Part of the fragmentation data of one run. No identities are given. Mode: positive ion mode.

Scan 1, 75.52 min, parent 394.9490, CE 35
m/z intensità
223.137 2
269.272 3
283.182 2
293.775 4
295.304 2
301.306 3
307.135 2
323.296 2
335.225 4
337.053 2
348.300 5
349.282 2
353.204 4
354.064 2
366.405 3
367.309 1
376.371 11
377.307 100

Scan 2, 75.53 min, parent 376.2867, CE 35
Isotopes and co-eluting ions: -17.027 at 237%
m/z intensità
208.249 12
224.077 9
242.863 9
268.098 10
271.990 14
313.373 38
315.240 15
318.076 15
330.273 16
334.294 29
335.043 23
340.179 31
341.300 57
344.994 13
358.434 100
359.361 48
364.168 10
367.455 34

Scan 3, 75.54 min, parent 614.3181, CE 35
m/z intensità
307.314 9
323.329 11
325.406 10
390.328 9
450.155 9
518.031 7
522.391 9
555.510 12
565.821 15
567.465 13
568.498 32
587.199 11
590.781 20
594.828 22
596.049 100
597.426 40
604.896 8
606.310 12

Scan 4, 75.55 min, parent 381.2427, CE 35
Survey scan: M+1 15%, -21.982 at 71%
m/z intensità
225.071 2
243.139 2
255.060 1
267.270 2
271.214 1
295.319 2
323.222 6
325.277 3
337.357 5
341.663 7
346.979 2
354.424 8
355.370 3
359.369 2
363.727 4
364.334 18
365.401 100
374.086 4

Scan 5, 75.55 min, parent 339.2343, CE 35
m/z intensità
121.056 2
147.139 2
171.045 4
175.226 4
185.061 3
187.026 3
199.209 3
237.125 3
243.286 3
255.256 4
257.177 2
283.150 4
293.236 3
297.115 4
303.253 5
311.356 13
320.355 9
321.380 100

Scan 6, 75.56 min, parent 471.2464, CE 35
m/z intensità
177.050 11
218.005 68
261.847 4
340.662 3
373.895 2
384.151 5
411.421 3
412.454 4
425.417 10
430.083 100
430.791 5
440.368 3
443.360 4
447.382 23
448.089 5
452.288 6
453.287 22
454.252 2

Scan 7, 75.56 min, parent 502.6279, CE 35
m/z intensità
250.852 10
372.315 11
413.132 11
423.224 18
428.276 10
443.665 11
456.325 34
457.342 29
467.355 14
470.470 13
475.702 35
481.353 11
484.263 43
485.313 100
487.096 12
488.153 12
495.583 15
498.588 11

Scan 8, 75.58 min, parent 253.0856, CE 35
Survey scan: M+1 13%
m/z intensità
104.993 2
107.065 4
129.028 12
150.958 100
152.099 8
166.812 3
168.892 4
178.899 2
193.128 2
195.147 2
197.132 9
212.173 4
217.245 4
224.244 4
225.206 21
232.215 4
235.064 21
238.042 16

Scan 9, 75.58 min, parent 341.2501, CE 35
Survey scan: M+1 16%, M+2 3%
m/z intensità
109.086 2
121.072 3
135.100 4
147.028 2
149.189 2
161.079 2
163.182 1
165.093 1
175.113 2
187.108 2
189.073 2
217.149 2
231.173 2
245.130 1
247.296 5
299.269 1
305.308 3
323.227 100

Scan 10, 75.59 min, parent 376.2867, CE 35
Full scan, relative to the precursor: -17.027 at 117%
m/z intensità
210.246 15
222.069 14
245.127 22
283.747 21
294.295 19
296.371 21
304.229 15
324.965 16
331.347 34
332.206 19
335.180 19
340.133 25
341.147 58
355.246 20
357.426 95
358.318 87
359.058 100
367.104 38

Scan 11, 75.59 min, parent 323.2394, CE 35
m/z intensità
105.096 8
109.146 10
119.000 9
120.988 10
135.138 12
148.957 15
151.047 9
157.162 11
163.027 15
168.980 8
183.054 24
205.197 8
213.017 10
239.172 8
247.268 37
265.191 12
287.246 11
305.215 100

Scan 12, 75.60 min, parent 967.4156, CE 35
m/z intensità
659.262 26
729.250 34
763.564 22
822.756 49
825.865 19
839.470 23
873.552 28
898.518 33
905.059 56
905.862 43
912.751 51
920.696 33
921.863 23
923.722 23
942.386 69
948.901 100
949.708 34
958.056 84

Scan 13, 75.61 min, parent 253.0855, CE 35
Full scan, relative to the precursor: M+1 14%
m/z intensità
102.994 4
123.143 4
129.148 22
149.145 4
151.008 100
151.981 12
169.163 5
175.006 5
185.039 8
194.082 4
195.122 5
197.048 10
212.041 4
217.251 4
225.225 19
232.172 9
235.230 31
238.029 26

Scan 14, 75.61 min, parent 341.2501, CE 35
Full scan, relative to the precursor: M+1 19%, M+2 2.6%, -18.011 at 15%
m/z intensità
109.096 2
121.091 2
123.116 2
135.060 4
147.053 2
149.020 2
161.047 3
163.090 1
175.120 2
203.105 1
217.195 2
231.109 2
245.187 1
299.071 2
305.270 2
323.255 100

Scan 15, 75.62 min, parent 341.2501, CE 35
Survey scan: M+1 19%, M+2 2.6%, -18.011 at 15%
m/z intensità
109.095 1
247.202 1
307.185 4
315.308 2
325.335 100

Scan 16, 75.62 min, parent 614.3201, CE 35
m/z intensità
370.206 10
397.235 9
496.208 9
509.464 12
520.950 12
547.638 11
553.630 10
560.002 16
567.923 10
568.616 20
575.688 11
582.684 10
584.900 10
595.251 36
596.327 100
597.258 39
598.389 32
604.872 27

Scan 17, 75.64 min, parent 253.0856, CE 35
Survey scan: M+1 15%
m/z intensità
119.932 3
129.045 9
150.988 100
151.921 3
168.999 6
171.214 2
175.053 3
176.997 2
179.170 6
194.080 2
195.218 7
197.093 8
206.992 3
211.037 4
225.229 18
235.202 25
238.186 17
239.187 3

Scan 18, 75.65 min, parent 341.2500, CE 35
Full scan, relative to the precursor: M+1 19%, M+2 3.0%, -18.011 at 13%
m/z intensità
106.966 2
109.016 2
121.014 3
135.012 4
147.081 2
149.045 2
157.043 1
161.024 2
163.053 1
175.054 1
188.962 1
205.185 1
217.216 1
231.205 3
245.246 1
299.298 1
305.253 4
323.270 100

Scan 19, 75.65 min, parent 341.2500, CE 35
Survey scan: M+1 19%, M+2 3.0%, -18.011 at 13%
m/z intensità
247.310 1
307.222 4
314.346 7
315.366 2
325.311 100

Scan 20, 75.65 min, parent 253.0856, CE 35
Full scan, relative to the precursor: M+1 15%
m/z intensità
128.986 9
150.985 100
151.950 22
168.900 4
178.980 4
182.171 3
197.081 9
207.186 4
211.144 4
213.049 6
225.127 15
226.112 3
233.136 3
235.289 14
236.229 6
238.062 21
239.124 7
251.146 4

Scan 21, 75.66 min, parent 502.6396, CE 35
m/z intensità
284.179 9
341.017 10
395.290 8
415.457 12
421.329 14
442.426 17
449.547 10
455.536 12
456.142 30
457.118 8
459.492 15
460.887 34
467.529 9
471.568 8
475.861 14
484.310 100
485.271 87
496.315 9

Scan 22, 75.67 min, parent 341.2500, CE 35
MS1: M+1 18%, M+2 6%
m/z intensità
123.092 1
173.155 1
247.144 2
301.269 1
307.280 4
325.314 100

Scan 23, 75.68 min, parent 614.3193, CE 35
m/z intensità
175.226 12
395.996 13
399.421 11
462.931 13
509.372 15
525.061 12
553.403 12
554.952 31
567.372 15
568.995 14
573.136 24
578.530 17
586.381 25
587.249 17
595.515 100
596.270 90
597.272 39
604.845 20

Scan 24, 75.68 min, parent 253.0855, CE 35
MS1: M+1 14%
m/z intensità
102.999 4
129.002 7
151.003 100
152.052 14
167.059 4
179.159 6
194.959 3
197.160 6
225.104 13
226.233 5
235.215 7
236.175 5
238.102 22
239.010 5

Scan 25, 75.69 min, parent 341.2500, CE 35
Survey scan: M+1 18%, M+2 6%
m/z intensità
107.069 3
108.988 4
121.127 6
134.951 4
147.041 3
149.079 3
161.023 4
163.140 2
175.033 3
217.203 4
231.198 3
245.224 3
248.231 3
299.309 2
305.372 4
306.296 3
323.322 100
324.400 93

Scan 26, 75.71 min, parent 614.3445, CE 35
m/z intensità
315.347 16
386.379 19
459.329 14
497.410 17
510.273 35
525.032 21
555.822 14
563.621 12
567.527 22
568.328 16
570.783 32
577.765 26
578.813 21
583.192 15
595.552 65
596.404 100
597.192 40
608.130 17

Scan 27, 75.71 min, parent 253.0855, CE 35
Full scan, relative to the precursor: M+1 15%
m/z intensità
128.925 11
150.941 100
152.103 13
166.980 3
168.991 3
178.962 3
183.135 3
197.078 6
213.213 3
217.220 3
225.160 11
226.127 3
235.232 7
236.189 5
238.198 11
239.086 4

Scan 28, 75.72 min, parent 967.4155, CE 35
m/z intensità
396.909 13
676.582 14
685.584 24
700.045 14
704.028 14
712.851 21
769.262 14
792.963 25
833.792 21
883.879 27
896.427 29
902.913 26
934.522 22
937.894 14
944.588 67
948.832 100
949.761 51
958.364 49

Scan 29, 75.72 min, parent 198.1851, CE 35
m/z intensità
69.011 47
72.057 18
78.999 20
80.995 46
82.980 100
86.053 22
92.917 39
95.044 43
97.056 85
100.011 39
107.064 42
111.041 32
114.007 24
121.012 55
128.047 26
156.120 22
156.934 30
180.168 24

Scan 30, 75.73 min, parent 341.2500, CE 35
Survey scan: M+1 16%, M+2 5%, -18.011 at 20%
m/z intensità
109.070 4
121.112 4
135.082 5
147.029 3
149.042 4
161.117 3
163.169 2
169.206 2
175.146 2
187.144 2
189.124 2
217.137 3
231.005 2
248.302 3
305.226 3
306.228 2
323.306 100
324.328 100

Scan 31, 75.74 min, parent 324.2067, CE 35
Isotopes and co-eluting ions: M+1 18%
m/z intensità
212.120 3
268.191 100
306.332 2

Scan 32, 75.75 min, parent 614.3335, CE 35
m/z intensità
315.323 12
351.376 18
361.175 17
504.571 10
520.706 23
541.768 13
543.295 20
551.223 11
567.799 40
573.290 25
580.639 14
582.509 17
583.732 12
584.522 13
595.659 81
596.418 100
597.195 17
598.483 24

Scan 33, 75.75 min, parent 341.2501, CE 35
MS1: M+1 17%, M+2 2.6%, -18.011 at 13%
m/z intensità
109.042 4
121.088 3
135.019 8
147.155 2
149.144 2
161.011 3
173.104 2
189.120 2
217.028 3
231.255 3
247.276 8
248.208 3
296.293 2
305.298 2
306.370 2
314.314 25
323.285 100
324.315 99

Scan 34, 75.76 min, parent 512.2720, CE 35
m/z intensità
296.729 22
367.256 21
396.115 18
409.803 22
434.419 17
449.465 24
453.320 20
455.460 19
463.287 22
466.299 30
470.683 20
471.443 24
476.490 21
493.265 39
494.412 100
495.372 48
498.187 22
503.444 27

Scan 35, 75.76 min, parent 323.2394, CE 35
m/z intensità
121.120 12
135.089 19
142.950 11
149.167 18
157.098 15
169.119 20
170.979 10
183.077 13
197.125 11
205.152 10
211.117 11
245.289 25
247.287 26
265.219 8
277.154 9
281.304 13
287.353 23
305.246 100

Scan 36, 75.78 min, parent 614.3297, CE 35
m/z intensità
195.123 7
317.241 6
465.440 6
496.656 6
540.097 6
552.271 16
553.959 8
555.978 6
568.006 17
568.697 9
576.015 6
578.183 7
590.867 8
592.613 14
595.261 60
596.430 100
597.469 8
604.888 11

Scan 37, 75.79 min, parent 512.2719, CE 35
m/z intensità
250.808 16
294.056 14
361.223 12
366.206 15
415.360 17
423.473 12
441.297 10
464.022 12
466.308 16
468.905 11
470.834 11
476.035 17
480.543 14
481.345 10
491.087 11
493.757 87
494.493 100
503.095 22

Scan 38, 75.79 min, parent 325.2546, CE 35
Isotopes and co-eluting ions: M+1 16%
m/z intensità
94.966 4
109.109 5
137.112 4
143.103 4
155.038 4
169.126 4
171.107 5
183.163 5
185.071 3
197.159 4
213.141 5
225.146 5
247.207 19
268.157 40
269.274 100
279.326 3
283.338 3
307.306 61

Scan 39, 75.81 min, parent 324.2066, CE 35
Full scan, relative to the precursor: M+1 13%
m/z intensità
212.121 3
268.175 100
306.285 2

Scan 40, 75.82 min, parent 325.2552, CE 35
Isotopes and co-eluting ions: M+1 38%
m/z intensità
94.991 4
109.061 5
123.016 4
135.112 4
143.068 4
151.104 3
155.040 3
156.969 4
169.071 5
171.058 3
182.998 3
211.157 5
213.113 3
268.190 24
269.177 100
279.195 4
289.201 4
307.243 48

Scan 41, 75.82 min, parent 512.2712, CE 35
m/z intensità
234.894 12
283.332 14
294.312 11
334.217 17
352.194 30
354.363 13
356.372 11
450.004 12
451.219 14
466.343 57
476.488 13
489.589 11
493.535 46
494.336 100
495.477 24
497.687 13
500.591 25
503.803 15

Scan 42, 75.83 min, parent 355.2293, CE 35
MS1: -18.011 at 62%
m/z intensità
132.880 2
189.116 2
225.166 3
239.087 2
265.207 2
267.095 6
295.226 2
309.083 1
311.337 1
313.279 8
314.044 23
318.746 1
319.381 3
326.405 56
331.241 5
332.157 2
336.327 12
337.306 100

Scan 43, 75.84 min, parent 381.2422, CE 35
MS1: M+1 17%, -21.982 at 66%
m/z intensità
209.045 1
321.399 2
335.244 1
340.064 2
363.246 100
364.182 1
365.241 1
371.248 1
372.129 3

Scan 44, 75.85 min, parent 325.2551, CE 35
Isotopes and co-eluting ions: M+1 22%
m/z intensità
95.013 3
109.080 5
121.152 3
123.127 4
135.127 4
143.102 4
157.027 5
171.124 4
183.128 4
185.092 3
213.156 4
225.158 6
255.024 4
267.314 5
268.177 32
269.188 100
283.325 3
307.251 55

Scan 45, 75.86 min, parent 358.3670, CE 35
m/z intensità
101.926 1
106.029 3
298.363 6
322.328 1
340.360 100
348.912 1

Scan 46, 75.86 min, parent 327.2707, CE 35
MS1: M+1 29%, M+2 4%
m/z intensità
110.998 4
128.928 5
130.013 4
130.931 2
142.936 3
184.168 2
213.185 4
214.117 5
226.998 3
228.189 5
249.203 4
250.258 6
282.311 5
292.302 3
300.352 5
309.229 20
310.245 100
311.217 3

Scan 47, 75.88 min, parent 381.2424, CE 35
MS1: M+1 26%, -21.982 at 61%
m/z intensità
255.190 1
293.168 2
296.968 2
323.361 1
340.030 1
357.961 1
362.369 7
363.322 100
371.345 2

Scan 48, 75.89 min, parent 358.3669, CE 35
m/z intensità
101.938 7
105.978 35
116.035 8
160.869 7
171.065 6
202.222 6
244.190 5
245.222 6
246.210 8
295.263 11
298.253 100
312.331 31
315.707 12
316.743 13
339.672 97
341.363 73
345.679 7
349.227 13

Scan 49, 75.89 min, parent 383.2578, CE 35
m/z intensità
177.231 2
193.027 1
219.234 2
242.980 2
269.314 3
282.343 2
311.028 4
323.108 3
325.357 1
327.222 1
337.274 3
341.708 11
347.319 4
363.206 2
364.339 7
365.322 100
366.127 1
374.027 4

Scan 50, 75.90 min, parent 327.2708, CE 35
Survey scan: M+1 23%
m/z intensità
109.035 3
111.095 2
129.006 4
142.988 2
155.140 2
183.187 2
200.170 2
213.182 4
214.070 4
227.118 2
228.108 4
250.317 3
282.211 3
287.166 2
292.311 2
309.246 23
310.277 100
311.262 3

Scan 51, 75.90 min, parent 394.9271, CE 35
m/z intensità
171.185 2
221.274 2
259.224 3
279.054 2
297.313 3
309.329 2
319.279 4
325.299 2
334.358 2
336.341 2
337.332 5
341.367 3
348.308 5
349.341 3
351.351 2
352.877 3
354.050 2
377.294 100

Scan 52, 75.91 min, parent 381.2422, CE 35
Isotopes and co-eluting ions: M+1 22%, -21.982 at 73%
m/z intensità
279.062 2
293.298 1
307.214 1
308.303 1
309.317 1
321.340 2
335.060 2
339.399 2
345.290 2
363.214 100
371.076 1
371.974 4

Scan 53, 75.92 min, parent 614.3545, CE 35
m/z intensità
177.071 13
316.227 14
404.337 15
413.794 20
415.488 21
424.922 17
530.377 21
534.854 14
543.146 15
567.445 34
572.151 18
573.073 19
578.199 14
583.990 18
586.289 13
595.646 39
596.452 100
597.408 59

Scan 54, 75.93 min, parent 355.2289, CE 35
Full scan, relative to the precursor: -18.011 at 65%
m/z intensità
189.240 2
225.132 3
243.200 3
255.317 2
261.249 2
265.267 1
267.114 7
309.284 2
311.067 2
313.763 28
319.332 3
326.385 51
327.403 15
331.051 4
331.770 3
337.293 100
338.349 2
339.067 1

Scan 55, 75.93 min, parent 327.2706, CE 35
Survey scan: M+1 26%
m/z intensità
95.101 2
129.084 4
143.060 3
155.114 2
170.130 2
199.074 3
213.095 4
214.171 3
228.151 4
249.291 4
250.231 4
282.283 5
286.305 3
286.985 4
292.356 3
297.299 3
309.354 26
310.318 100

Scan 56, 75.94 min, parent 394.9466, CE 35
m/z intensità
293.174 2
294.271 2
297.333 2
300.789 3
302.311 2
335.181 3
339.241 2
345.652 2
348.365 3
349.375 4
353.228 3
359.424 3
366.660 4
367.431 2
376.406 20
377.280 100
385.150 2
386.420 3

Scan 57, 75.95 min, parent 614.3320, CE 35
m/z intensità
286.857 6
307.361 6
311.060 7
362.443 14
375.340 11
413.445 7
425.390 19
447.505 11
492.893 9
552.501 6
567.903 12
569.330 12
578.440 19
579.193 12
583.589 8
595.753 100
596.510 60
597.266 27

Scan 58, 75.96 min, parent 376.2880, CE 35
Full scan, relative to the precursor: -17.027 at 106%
m/z intensità
160.932 11
195.188 8
226.198 11
245.025 8
271.210 8
278.171 14
299.176 25
302.330 16
319.263 23
330.345 11
332.179 8
335.071 57
341.259 48
346.101 21
358.312 88
359.278 100
367.182 33
367.957 8

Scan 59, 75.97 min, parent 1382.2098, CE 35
m/z intensità
1073.014 100
1126.139 56
1203.733 49
1205.498 59
1319.560 37
1339.153 61
1345.776 91
1365.538 37

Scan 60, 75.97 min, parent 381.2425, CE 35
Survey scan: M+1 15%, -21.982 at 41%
m/z intensità
137.140 2
187.073 2
211.257 2
241.155 1
251.108 2
268.998 1
279.105 1
295.110 3
323.173 3
325.265 1
337.017 1
341.907 6
347.207 5
355.333 3
365.289 100
365.980 1
367.415 2
374.387 2

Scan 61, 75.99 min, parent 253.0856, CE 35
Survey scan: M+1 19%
m/z intensità
128.946 13
141.179 2
150.993 100
151.973 7
169.033 3
174.990 3
179.132 7
181.941 2
186.227 2
197.125 7
207.078 4
217.131 12
222.124 3
225.252 10
235.116 24
238.134 12
239.082 5
241.112 4

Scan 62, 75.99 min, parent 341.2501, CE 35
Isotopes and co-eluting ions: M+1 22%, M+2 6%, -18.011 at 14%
m/z intensità
109.087 2
121.113 3
123.039 1
135.112 4
147.071 2
149.049 3
161.133 2
163.106 2
165.064 1
173.111 1
175.134 1
203.096 2
217.192 2
231.095 2
245.219 2
299.332 2
305.300 2
323.275 100

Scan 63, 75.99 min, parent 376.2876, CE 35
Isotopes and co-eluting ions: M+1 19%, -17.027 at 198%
m/z intensità
120.911 21
161.000 16
248.004 15
252.226 16
290.363 16
319.255 10
329.149 12
334.690 30
338.011 12
340.309 36
341.367 57
348.047 26
349.300 10
356.224 11
357.368 38
358.237 100
359.255 72
367.069 38

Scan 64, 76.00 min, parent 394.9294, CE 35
m/z intensità
223.142 2
241.261 2
283.106 3
295.305 2
301.315 4
305.234 2
309.188 2
335.217 3
336.130 2
337.350 4
341.405 2
348.341 9
349.271 5
351.158 2
353.038 6
359.134 3
377.408 100
385.655 5

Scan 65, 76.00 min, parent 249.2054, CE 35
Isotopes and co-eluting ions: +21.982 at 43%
m/z intensità
95.088 7
100.993 4
109.135 9
114.864 33
121.004 4
123.013 5
137.096 4
165.146 6
172.988 100
175.004 14
179.065 4
191.090 13
193.103 4
203.212 7
207.180 11
208.018 14
221.093 9
231.113 28

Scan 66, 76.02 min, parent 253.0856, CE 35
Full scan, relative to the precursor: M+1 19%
m/z intensità
118.985 2
128.918 8
147.135 4
151.019 100
151.948 11
155.095 5
167.184 2
171.060 3
175.089 2
179.172 3
185.067 2
189.135 7
197.031 14
210.115 2
225.255 9
232.077 2
235.173 25
238.012 6

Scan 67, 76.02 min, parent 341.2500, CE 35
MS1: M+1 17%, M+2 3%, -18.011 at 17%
m/z intensità
106.977 1
109.088 2
120.977 4
123.156 1
135.086 3
147.013 2
149.045 2
161.119 2
175.121 2
187.116 1
203.058 1
217.151 2
231.168 2
245.271 2
247.306 6
299.249 1
305.307 3
323.261 100

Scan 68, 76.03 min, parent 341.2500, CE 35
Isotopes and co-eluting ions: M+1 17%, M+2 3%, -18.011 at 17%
m/z intensità
247.241 1
307.337 4
325.325 100

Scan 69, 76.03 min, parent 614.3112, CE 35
m/z intensità
220.924 12
375.224 10
377.218 11
385.375 12
493.411 9
545.824 13
551.427 12
552.949 9
567.795 15
568.762 10
572.737 13
584.378 14
589.776 11
593.052 24
595.509 100
596.315 78
597.297 14
599.586 14

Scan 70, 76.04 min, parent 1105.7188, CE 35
m/z intensità
504.469 24
693.797 10
738.663 4
941.953 19
963.941 23
972.459 13
974.716 17
1016.114 33
1032.111 39
1048.817 20
1061.158 38
1070.220 27
1071.444 19
1083.188 100
1102.764 16

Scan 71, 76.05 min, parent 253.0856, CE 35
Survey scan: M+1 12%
m/z intensità
121.089 2
129.005 19
151.054 100
151.939 5
153.015 2
155.145 3
160.969 2
167.115 3
169.009 4
175.159 3
197.158 7
207.009 2
225.079 12
226.133 6
232.032 4
235.087 32
238.048 11
238.957 2

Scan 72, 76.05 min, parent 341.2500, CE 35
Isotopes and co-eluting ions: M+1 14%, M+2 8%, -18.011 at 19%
m/z intensità
107.084 1
108.976 2
121.055 3
123.076 1
135.094 3
146.997 2
149.156 2
161.086 2
163.087 1
189.126 1
203.077 1
217.170 2
231.245 2
245.263 1
305.269 3
323.286 100

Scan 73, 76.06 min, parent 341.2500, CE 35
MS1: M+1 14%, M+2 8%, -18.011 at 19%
m/z intensità
307.329 3
325.338 100

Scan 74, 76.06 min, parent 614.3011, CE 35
m/z intensità
280.935 8
287.128 7
295.224 8
383.390 16
443.398 7
462.559 7
554.735 9
567.578 17
570.523 10
571.291 7
577.683 26
582.255 14
587.133 9
590.054 12
590.743 16
595.222 14
596.268 100
597.119 26

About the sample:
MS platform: LTQ-FT (Thermo Fisher Scientific)
Sample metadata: a blank or control run
Project: LC-MS analysis of parsley
